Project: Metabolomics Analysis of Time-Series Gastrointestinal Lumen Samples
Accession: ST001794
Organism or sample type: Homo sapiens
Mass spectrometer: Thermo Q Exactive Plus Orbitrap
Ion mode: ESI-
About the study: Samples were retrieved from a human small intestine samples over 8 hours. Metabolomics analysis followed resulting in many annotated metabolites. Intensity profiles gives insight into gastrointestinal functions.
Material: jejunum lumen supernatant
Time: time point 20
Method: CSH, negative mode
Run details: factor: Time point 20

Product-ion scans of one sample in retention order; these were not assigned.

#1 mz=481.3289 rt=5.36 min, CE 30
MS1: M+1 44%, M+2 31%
250.0550 44
242.7338 43
201.1662 100
197.9501 50
181.9032 46
134.1703 43
83.0488 61

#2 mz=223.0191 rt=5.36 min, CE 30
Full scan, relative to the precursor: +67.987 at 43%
187.2104 6
141.0153 100
129.1102 5
116.9976 5
116.9700 5
80.0558 5

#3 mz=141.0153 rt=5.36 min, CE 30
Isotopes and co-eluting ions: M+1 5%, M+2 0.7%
138.0547 94
124.9526 88
88.3770 90
83.1446 100
77.0489 92

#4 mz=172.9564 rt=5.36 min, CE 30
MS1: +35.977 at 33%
172.9564 21
154.9458 100

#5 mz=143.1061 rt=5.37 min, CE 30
143.1057 100
119.0793 43

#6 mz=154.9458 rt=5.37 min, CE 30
154.9458 100
72.9914 4

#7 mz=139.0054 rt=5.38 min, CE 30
139.0058 11
106.5356 5
96.9585 100
91.3662 5
87.2365 5
86.8018 4

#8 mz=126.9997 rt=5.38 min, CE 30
118.0689 100

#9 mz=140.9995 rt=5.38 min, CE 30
141.0012 99
132.0666 70
125.9284 79
117.0368 82
104.9016 100
91.9297 87
91.8850 77
90.8655 83
88.1234 77
75.1001 78

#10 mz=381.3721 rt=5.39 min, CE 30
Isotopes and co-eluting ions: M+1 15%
381.3723 100
217.0015 10
150.1600 2
149.5918 1
126.2416 2

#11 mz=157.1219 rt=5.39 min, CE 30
157.1218 100
113.9246 66
98.9373 14
93.0522 5
75.0070 6

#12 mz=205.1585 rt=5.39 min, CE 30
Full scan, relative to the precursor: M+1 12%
205.1583 100
166.0074 2
131.9317 2
94.0799 2

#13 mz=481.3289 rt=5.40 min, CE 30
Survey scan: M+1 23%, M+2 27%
391.2313 100
300.1532 64
236.0841 86
208.7555 73
203.8289 69
83.0484 81

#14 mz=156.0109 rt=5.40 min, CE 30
156.0109 100
92.0490 47
78.9717 2

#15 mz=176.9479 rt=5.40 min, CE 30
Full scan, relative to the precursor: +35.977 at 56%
176.9485 18
158.9383 8
156.9415 100
94.9791 11

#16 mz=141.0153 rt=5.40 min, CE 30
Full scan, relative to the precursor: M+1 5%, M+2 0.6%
75.4881 100
74.2261 99

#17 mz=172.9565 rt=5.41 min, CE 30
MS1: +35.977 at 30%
172.9564 20
154.9457 100

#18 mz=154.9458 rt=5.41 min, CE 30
154.9458 100
140.9737 1
106.9753 1
72.9915 2

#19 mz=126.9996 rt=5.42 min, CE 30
113.5088 100
80.3180 83

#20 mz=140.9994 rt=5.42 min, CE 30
79.5985 100
74.0683 88

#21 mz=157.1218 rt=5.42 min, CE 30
157.1219 100
141.8346 4
113.9246 80
113.0957 4
98.9375 22
96.9743 5
93.0520 4
75.0072 5

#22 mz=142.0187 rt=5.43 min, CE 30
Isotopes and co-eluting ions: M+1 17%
112.3466 76
102.0349 100
87.9742 73
84.2506 79
75.5503 70

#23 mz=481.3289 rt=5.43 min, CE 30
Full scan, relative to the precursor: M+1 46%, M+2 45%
391.2341 35
304.2114 25
141.0818 23
121.8443 25
83.0486 100
81.9846 21

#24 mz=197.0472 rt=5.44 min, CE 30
184.1575 47
178.9245 45
176.9283 68
154.9463 100

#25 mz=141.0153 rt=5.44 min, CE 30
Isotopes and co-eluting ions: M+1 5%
125.7163 99
91.9741 100

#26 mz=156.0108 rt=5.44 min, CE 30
156.0109 100
92.0489 47

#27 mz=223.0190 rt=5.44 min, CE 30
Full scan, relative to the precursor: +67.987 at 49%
203.0013 5
185.9044 5
144.0440 4
141.0152 100

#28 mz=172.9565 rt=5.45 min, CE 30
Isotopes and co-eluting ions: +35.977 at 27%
172.9564 19
154.9458 100

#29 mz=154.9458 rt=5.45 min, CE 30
154.9458 100
106.9145 1
72.9912 4

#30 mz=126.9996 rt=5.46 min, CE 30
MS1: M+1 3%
101.5287 100

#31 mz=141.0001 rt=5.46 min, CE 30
111.8359 100
105.3648 94

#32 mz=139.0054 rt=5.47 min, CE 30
139.0052 35
96.9586 100

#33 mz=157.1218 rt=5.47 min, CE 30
157.1219 100
146.9424 3
113.9246 52
113.0958 2
98.9374 16
96.9748 3
93.0522 9
75.0070 14

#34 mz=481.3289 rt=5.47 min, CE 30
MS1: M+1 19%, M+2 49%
391.2350 23
304.2242 18
219.8401 14
172.1722 16
171.7971 13
83.0487 100

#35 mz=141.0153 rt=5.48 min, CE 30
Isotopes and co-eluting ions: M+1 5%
135.3128 82
111.7923 100
73.9833 92

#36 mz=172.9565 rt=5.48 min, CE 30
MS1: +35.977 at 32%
172.9564 21
154.9458 100

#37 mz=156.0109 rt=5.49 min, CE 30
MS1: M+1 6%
156.0110 100
92.0489 46
79.9797 4

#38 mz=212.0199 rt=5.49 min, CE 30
196.8206 8
156.0108 22
148.1116 100
146.0958 47
140.9999 33
136.0420 23
92.0490 32

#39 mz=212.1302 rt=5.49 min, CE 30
156.0109 22
148.1116 100
146.0958 47
140.9998 33
136.0423 25
134.0268 6
92.0490 32

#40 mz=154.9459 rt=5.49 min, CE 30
154.9458 100
133.4561 1
121.7306 1
72.9914 5

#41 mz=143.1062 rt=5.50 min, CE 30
143.1064 100
77.7451 44
74.9391 45

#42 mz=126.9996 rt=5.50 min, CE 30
80.1830 100

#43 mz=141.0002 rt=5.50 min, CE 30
131.9394 100
116.9875 97

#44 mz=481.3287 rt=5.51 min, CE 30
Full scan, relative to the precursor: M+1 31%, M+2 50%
449.6437 49
312.3795 58
254.6117 48
199.3982 100
192.7702 45
131.0154 47
103.3300 40
71.5428 43

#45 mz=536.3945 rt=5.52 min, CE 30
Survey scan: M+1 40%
479.1183 28
304.2091 21
269.7306 23
197.9214 100

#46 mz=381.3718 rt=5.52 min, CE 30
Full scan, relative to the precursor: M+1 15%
381.3725 100
269.1255 1
217.0019 11
203.0127 2

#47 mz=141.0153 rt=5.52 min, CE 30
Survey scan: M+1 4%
141.0202 100

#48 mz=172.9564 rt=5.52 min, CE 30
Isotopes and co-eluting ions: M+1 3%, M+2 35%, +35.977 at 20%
172.9564 21
154.9458 100

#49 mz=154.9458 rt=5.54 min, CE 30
154.9458 100
135.9027 1
83.1052 1
72.9914 5

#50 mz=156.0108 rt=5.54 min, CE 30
156.0109 100
92.0489 44
79.9795 4

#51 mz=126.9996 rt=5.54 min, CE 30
95.4097 84
76.4284 96
73.7112 100

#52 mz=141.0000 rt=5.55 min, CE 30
114.9932 95
110.9481 100
103.2982 89

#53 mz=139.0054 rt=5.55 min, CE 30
139.0051 34
133.9787 4
96.9585 100

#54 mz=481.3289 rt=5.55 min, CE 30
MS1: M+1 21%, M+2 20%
368.3557 97
288.8829 100
279.7441 75
203.0253 83
124.8820 63
107.9949 69

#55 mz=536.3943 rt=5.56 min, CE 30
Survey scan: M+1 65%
215.1727 85
207.0880 82
201.1763 100
163.9851 85

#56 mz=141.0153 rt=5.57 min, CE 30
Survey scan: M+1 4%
109.3950 92
81.6244 97
72.3159 100

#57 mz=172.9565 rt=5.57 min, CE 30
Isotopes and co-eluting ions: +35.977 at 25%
172.9564 20
154.9458 100

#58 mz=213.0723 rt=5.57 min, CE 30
157.0148 12
156.0104 11
149.1151 100
147.0993 49
142.0032 23
141.0003 12
137.0462 9
136.0423 13
93.0523 19
92.0490 15

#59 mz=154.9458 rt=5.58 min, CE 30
154.9458 100
135.8443 1
132.9214 1
72.9914 5

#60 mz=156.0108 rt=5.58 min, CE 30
156.0109 100
92.0489 46
79.9796 2
78.9717 2

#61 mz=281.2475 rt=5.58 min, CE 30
281.2473 100
226.4105 1

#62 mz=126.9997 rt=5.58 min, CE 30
126.9034 100

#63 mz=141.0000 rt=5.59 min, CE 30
132.4876 100
116.6826 85
88.8341 84
77.3383 90
70.5735 85

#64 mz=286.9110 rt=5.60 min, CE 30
232.9237 100
214.9129 4

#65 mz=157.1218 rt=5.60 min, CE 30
157.1219 100
113.9246 68
98.9374 23
93.0524 6
75.0073 11

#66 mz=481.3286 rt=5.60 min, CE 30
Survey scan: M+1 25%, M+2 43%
400.7459 72
388.9064 69
203.0179 100
201.1191 68
193.8790 66
164.1632 71

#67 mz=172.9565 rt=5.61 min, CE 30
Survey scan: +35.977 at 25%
172.9564 19
154.9458 100

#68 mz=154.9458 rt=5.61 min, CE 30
154.9458 100
80.1030 1
72.9915 4
72.1471 1

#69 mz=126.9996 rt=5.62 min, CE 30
126.9039 100

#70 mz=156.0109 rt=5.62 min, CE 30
156.0109 100
92.0489 48

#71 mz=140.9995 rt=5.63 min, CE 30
120.0463 85
111.0365 100
110.1200 89
109.0906 86
104.8476 84
98.9897 84
89.9566 96
79.0441 89
76.0242 88
71.9125 92

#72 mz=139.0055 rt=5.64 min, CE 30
139.0056 30
124.6452 5
103.6871 5
101.3033 5
96.9586 100

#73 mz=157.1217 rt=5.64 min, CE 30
157.1219 100
113.9247 66
113.0956 3
98.9378 16
97.0646 3
96.9753 5
93.0524 11
75.0072 3

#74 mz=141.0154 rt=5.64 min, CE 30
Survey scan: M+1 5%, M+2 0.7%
137.0186 94
110.4964 100

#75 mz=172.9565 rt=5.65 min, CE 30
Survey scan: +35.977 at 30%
172.9564 20
154.9458 100

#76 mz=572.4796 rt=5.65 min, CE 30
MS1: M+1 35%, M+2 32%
430.3358 74
408.8170 100
399.7297 81
367.0526 77
277.9204 77
185.9285 71

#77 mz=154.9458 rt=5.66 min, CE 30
154.9458 100
102.0275 1
94.9610 1
72.9913 4

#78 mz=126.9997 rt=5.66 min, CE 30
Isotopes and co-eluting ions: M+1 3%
117.5618 100
91.1313 85

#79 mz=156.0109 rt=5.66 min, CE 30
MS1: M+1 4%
156.0109 100
92.0489 47
79.9796 4

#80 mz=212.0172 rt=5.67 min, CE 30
156.0106 23
148.1116 100
146.0958 48
141.0000 34
136.0418 26
134.0267 5
92.0489 32

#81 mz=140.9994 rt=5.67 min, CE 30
84.9748 100

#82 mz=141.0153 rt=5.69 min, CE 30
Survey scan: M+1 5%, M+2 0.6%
73.9769 100

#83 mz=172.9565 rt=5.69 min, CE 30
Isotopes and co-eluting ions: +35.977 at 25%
172.9564 20
154.9458 100

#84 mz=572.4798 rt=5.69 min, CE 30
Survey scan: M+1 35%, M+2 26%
465.3233 97
408.8160 100
304.2136 73
203.9074 82

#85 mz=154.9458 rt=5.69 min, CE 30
154.9458 100
130.1734 1
90.0411 1
72.9914 4

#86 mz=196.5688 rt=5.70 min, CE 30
183.4758 30
180.9987 100
176.9272 37
154.9462 65
121.4199 32
106.6891 27
102.2073 35

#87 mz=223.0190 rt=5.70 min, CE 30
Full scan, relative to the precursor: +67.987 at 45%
141.0153 100
113.0844 4
80.6691 4

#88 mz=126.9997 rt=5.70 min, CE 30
108.2613 100
106.2152 89
93.8402 88
79.4337 80
74.1635 83

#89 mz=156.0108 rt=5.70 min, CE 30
156.0109 100
92.0489 47
79.9794 4
78.9720 4

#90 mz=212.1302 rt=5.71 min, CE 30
156.0108 22
148.1115 100
146.0958 45
141.0000 34
136.0421 25
134.0266 7
92.0490 33

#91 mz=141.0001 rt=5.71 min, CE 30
112.7408 100
111.1986 84
105.1665 78
79.9569 83
77.9932 85
74.9188 83

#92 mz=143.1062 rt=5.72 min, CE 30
143.1057 100
101.2703 51
84.8651 50

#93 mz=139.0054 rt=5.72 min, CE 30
139.0058 28
96.9585 100
73.6133 4

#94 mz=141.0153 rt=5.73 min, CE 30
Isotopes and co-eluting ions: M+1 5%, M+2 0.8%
119.0696 100
84.9815 93
80.4427 84
72.2807 88

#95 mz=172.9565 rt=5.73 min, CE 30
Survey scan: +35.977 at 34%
172.9565 20
154.9458 100

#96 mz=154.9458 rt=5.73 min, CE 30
154.9459 100
92.0491 1
72.9914 6

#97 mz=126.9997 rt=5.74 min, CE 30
95.8929 89
91.0952 90
77.0783 94
72.9335 100

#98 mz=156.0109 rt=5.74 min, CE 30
156.0109 100
92.0490 45
79.9795 2
78.9717 2

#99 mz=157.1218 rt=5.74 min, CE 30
157.1219 100
113.9247 57
113.0958 4
98.9377 11
93.0524 11
75.0071 11

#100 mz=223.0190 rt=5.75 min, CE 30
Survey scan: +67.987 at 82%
219.1777 6
141.0154 100
99.0047 8
71.8931 7
